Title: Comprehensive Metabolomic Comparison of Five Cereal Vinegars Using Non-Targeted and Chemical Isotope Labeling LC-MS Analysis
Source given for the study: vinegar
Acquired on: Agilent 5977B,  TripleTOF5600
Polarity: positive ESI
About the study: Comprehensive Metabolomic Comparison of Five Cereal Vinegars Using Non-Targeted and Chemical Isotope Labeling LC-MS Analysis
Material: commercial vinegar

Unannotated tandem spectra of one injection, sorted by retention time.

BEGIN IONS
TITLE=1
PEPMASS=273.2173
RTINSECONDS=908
57.061 2
69.072 18
86.098 100
160.132 48
273.219 2
END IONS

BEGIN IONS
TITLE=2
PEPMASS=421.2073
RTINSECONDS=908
120.080 3
170.073 8
172.089 7
198.057 6
198.072 6
199.077 4
200.080 8
243.088 93
244.090 13
257.092 3
378.149 100
378.171 16
379.169 5
421.214 22
END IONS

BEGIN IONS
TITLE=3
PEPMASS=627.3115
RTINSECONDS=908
70.069 4
86.096 4
120.073 5
120.084 17
154.085 8
177.103 12
189.089 3
247.115 4
253.109 7
292.139 11
342.180 12
444.222 9
457.195 19
468.269 19
627.308 100
END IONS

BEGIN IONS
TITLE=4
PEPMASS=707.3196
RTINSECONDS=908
70.067 19
98.065 3
167.116 15
195.113 11
217.139 5
263.140 62
314.194 19
355.124 12
360.170 25
360.192 100
361.181 13
407.191 9
411.189 12
429.217 6
446.228 3
581.284 11
686.291 4
707.318 8
END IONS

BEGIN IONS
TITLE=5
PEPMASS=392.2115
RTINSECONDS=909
86.098 16
107.049 2
120.081 85
121.033 5
121.082 17
122.987 5
149.024 100
150.026 44
161.094 11
162.106 6
166.090 8
233.163 67
233.179 10
261.162 53
374.046 13
END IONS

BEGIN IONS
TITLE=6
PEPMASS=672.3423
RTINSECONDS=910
70.069 4
217.127 24
273.106 13
314.192 9
322.173 14
343.154 5
447.222 11
448.227 68
539.315 12
654.305 41
654.355 20
654.398 7
672.343 100
END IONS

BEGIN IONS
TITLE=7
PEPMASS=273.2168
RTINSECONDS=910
56.052 2
57.058 4
69.071 23
81.071 3
86.096 100
91.057 4
160.131 42
200.107 4
273.219 13
END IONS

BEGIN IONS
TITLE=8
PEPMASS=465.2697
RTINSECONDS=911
70.067 26
86.097 5
144.104 40
162.101 3
197.120 4
241.151 100
END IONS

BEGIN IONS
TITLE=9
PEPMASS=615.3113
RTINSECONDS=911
70.069 9
86.096 2
120.078 9
147.076 6
183.151 6
229.155 100
240.101 32
273.226 6
322.956 8
359.158 13
376.230 19
484.217 4
579.258 3
615.302 53
END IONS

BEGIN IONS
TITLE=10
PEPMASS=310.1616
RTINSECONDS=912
57.039 14
149.024 23
172.930 100
211.089 55
END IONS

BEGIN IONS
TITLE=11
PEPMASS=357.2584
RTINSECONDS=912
55.941 6
70.064 79
70.073 14
71.066 7
73.047 22
86.099 32
87.046 60
115.033 9
116.070 28
160.132 81
169.121 22
169.140 100
170.138 67
197.130 24
199.120 36
END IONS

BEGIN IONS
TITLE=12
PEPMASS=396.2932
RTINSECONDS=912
72.083 10
106.073 14
131.088 10
145.106 41
154.078 6
162.105 17
191.107 6
202.091 26
219.109 31
247.104 43
248.115 14
249.120 22
288.183 31
343.251 25
360.276 100
361.261 9
378.273 80
378.287 36
END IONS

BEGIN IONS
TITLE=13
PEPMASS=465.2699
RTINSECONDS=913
70.068 21
144.102 47
197.128 4
231.100 3
241.154 100
322.164 3
419.152 2
447.232 2
END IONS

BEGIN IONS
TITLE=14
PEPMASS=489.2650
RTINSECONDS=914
70.069 12
86.099 13
144.094 23
229.154 100
229.165 21
247.054 15
259.105 15
261.150 23
263.138 92
283.068 36
344.174 26
346.203 35
392.203 19
392.219 14
392.235 28
489.260 42
END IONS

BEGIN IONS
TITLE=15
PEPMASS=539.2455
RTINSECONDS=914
207.029 2
255.105 7
271.210 5
282.049 5
283.040 3
284.062 10
385.178 15
537.615 4
539.240 100
END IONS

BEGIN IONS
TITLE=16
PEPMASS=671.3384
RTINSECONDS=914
70.069 3
217.135 10
239.143 3
245.113 2
245.123 9
253.129 2
294.180 4
314.185 19
342.171 13
350.173 17
367.186 4
393.305 6
447.222 100
556.250 7
566.287 9
566.326 5
653.347 7
END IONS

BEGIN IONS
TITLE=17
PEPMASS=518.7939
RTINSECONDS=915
70.066 31
126.052 8
151.087 7
183.148 19
198.114 8
211.145 35
226.114 30
226.128 20
240.099 7
243.144 32
263.135 60
281.064 15
324.224 37
354.161 14
354.181 29
359.048 8
360.188 100
438.295 12
END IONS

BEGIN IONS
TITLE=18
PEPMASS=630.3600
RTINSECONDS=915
70.071 14
86.102 4
121.076 14
212.124 18
263.132 24
263.149 20
340.249 15
368.216 100
402.244 17
483.280 28
END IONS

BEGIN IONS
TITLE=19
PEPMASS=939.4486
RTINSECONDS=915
217.129 12
328.157 18
340.192 48
341.187 13
342.165 29
425.211 17
453.229 22
472.242 18
487.251 42
538.295 43
538.317 30
566.286 47
566.318 31
585.287 13
695.329 100
695.354 57
921.449 12
931.035 50
END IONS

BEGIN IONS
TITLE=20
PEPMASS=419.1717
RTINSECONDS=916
67.058 3
93.029 7
144.054 18
144.104 5
149.022 61
153.052 10
155.067 24
159.074 10
167.067 50
169.047 15
181.048 72
189.085 16
299.122 20
373.136 15
375.126 15
383.325 8
401.167 100
419.170 47
END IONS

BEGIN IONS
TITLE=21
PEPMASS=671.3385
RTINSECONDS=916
70.068 4
129.064 3
217.131 10
253.107 7
271.078 5
314.165 3
314.193 20
342.179 5
350.162 5
350.183 5
429.218 7
447.220 100
538.307 8
566.281 6
566.307 11
566.317 4
653.274 23
653.337 6
END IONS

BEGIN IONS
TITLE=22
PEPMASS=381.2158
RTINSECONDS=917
85.064 11
86.098 22
93.044 10
110.071 42
156.078 49
235.138 6
286.144 3
293.163 7
363.204 8
381.213 100
END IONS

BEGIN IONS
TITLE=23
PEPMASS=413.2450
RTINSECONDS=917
70.066 45
84.047 16
86.095 52
189.117 57
189.130 12
197.133 8
251.104 9
257.087 76
257.174 100
257.195 57
279.026 20
301.144 10
367.134 46
377.263 12
END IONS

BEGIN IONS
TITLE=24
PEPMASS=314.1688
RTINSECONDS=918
69.069 9
72.085 25
91.058 16
127.079 3
128.064 9
143.083 83
157.085 17
165.060 7
211.143 100
240.158 4
END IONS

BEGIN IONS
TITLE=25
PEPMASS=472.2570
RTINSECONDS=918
86.094 31
168.071 85
195.113 46
231.113 100
341.165 61
357.091 62
END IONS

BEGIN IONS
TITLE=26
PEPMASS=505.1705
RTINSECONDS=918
133.029 13
133.062 6
165.054 14
177.061 9
180.082 11
181.048 38
207.063 11
208.073 46
221.081 7
225.074 35
226.088 10
233.089 9
236.065 20
247.062 9
251.093 87
279.086 100
344.210 8
505.170 20
END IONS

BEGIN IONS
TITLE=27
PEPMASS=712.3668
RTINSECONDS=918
70.067 4
217.133 5
245.127 4
263.140 29
325.182 4
353.174 12
360.189 100
422.244 2
450.242 3
473.274 4
597.303 3
712.368 13
END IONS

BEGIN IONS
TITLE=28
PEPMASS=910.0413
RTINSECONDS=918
73.068 7
131.067 10
147.100 16
203.127 10
335.159 5
335.171 8
367.221 11
555.294 27
901.506 100
901.534 46
902.047 19
910.033 6
END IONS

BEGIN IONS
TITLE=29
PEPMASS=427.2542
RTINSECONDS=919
70.069 24
86.098 24
197.134 16
225.093 26
247.058 18
253.085 9
409.204 100
409.264 35
END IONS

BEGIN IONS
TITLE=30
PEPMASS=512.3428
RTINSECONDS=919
70.067 14
72.078 4
86.097 13
127.082 2
143.120 5
155.081 12
160.119 4
160.136 5
171.098 4
217.132 6
217.154 10
268.156 7
314.204 100
315.194 5
322.143 4
381.194 3
434.122 3
512.339 15
END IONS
